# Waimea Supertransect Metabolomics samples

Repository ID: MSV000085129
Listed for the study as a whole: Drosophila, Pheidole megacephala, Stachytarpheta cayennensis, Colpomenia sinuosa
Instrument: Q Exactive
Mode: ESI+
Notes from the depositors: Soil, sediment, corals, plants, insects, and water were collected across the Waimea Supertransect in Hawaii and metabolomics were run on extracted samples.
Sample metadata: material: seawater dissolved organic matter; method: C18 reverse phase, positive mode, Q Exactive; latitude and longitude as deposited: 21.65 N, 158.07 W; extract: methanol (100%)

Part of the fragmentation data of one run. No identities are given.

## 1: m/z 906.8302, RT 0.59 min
strong (>30%): 90.9773 158.9643 226.9518
medium (5-30%): 362.9267 430.9143
weak (<5%): 294.9398 498.9023

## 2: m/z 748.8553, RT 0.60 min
strong (>30%): 90.9773 158.9643 226.9517 272.9447
medium (5-30%): 204.9575 340.9329 362.9283 408.9201
weak (<5%): 204.9752

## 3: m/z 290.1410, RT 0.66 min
strong (>30%): 290.1404
weak (<5%): 85.0289 102.0553 112.0755 116.0707 126.0553 128.0707 135.0451 143.0455 160.0989 167.0705 246.1597 259.0923 272.1240

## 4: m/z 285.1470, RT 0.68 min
strong (>30%): 285.1466
medium (5-30%): 164.9208 239.1035 239.1410 252.1109 270.1207
weak (<5%): 182.9812 197.0921 202.8883 224.1141 225.0879 225.1224 226.1308 261.0604

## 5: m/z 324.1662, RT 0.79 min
strong (>30%): 130.0866 146.0814 160.0971 274.1288 292.1393 306.1549
medium (5-30%): 84.0451 85.0291 87.0447 88.0764 98.0606 116.0710 128.0710 144.1023

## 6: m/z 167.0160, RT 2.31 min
strong (>30%): 84.9604 167.0164
medium (5-30%): 102.9708 151.9929
weak (<5%): 79.0550 93.0706 107.0861 120.9813 121.0653 125.9867 143.0339 143.9972 149.0599

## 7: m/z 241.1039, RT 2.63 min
strong (>30%): 241.1035
medium (5-30%): 93.0707 95.0499 105.0705 107.0860 109.0656 130.0865 135.0810 149.0601 149.0713 153.0553 177.0905 196.0978 205.0865

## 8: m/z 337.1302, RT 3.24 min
strong (>30%): 107.0860 145.1012 173.0964 173.1323 185.0965 189.0904 227.1062 231.1006 245.1171 273.1144 273.1494 291.1302 319.1239 319.1595

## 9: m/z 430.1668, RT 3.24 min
strong (>30%): 303.1236 331.1183 349.1289 359.1137 367.1400 377.1236 377.1621 395.1335 413.1441
medium (5-30%): 257.1172 285.1128 289.1080 331.1551 335.1132

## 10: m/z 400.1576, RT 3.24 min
strong (>30%): 273.1129 301.1077 319.1182 319.1548 337.1290 347.1128 347.1504 365.1236 365.1612 383.1310
medium (5-30%): 291.1233 301.1442 323.1132 329.1397

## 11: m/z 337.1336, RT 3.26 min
strong (>30%): 319.1242 337.1368
medium (5-30%): 93.0706 107.0858 157.1015 173.0964 203.1055 227.1075 231.1007 245.1164 273.1145 291.1275 301.1104 319.1618

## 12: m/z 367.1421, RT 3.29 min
strong (>30%): 159.0803 173.0965 215.1065 229.1225 243.1018 257.1179 275.1288 285.1136 303.1241 321.1362 331.1190 349.1324 350.1653 367.1405
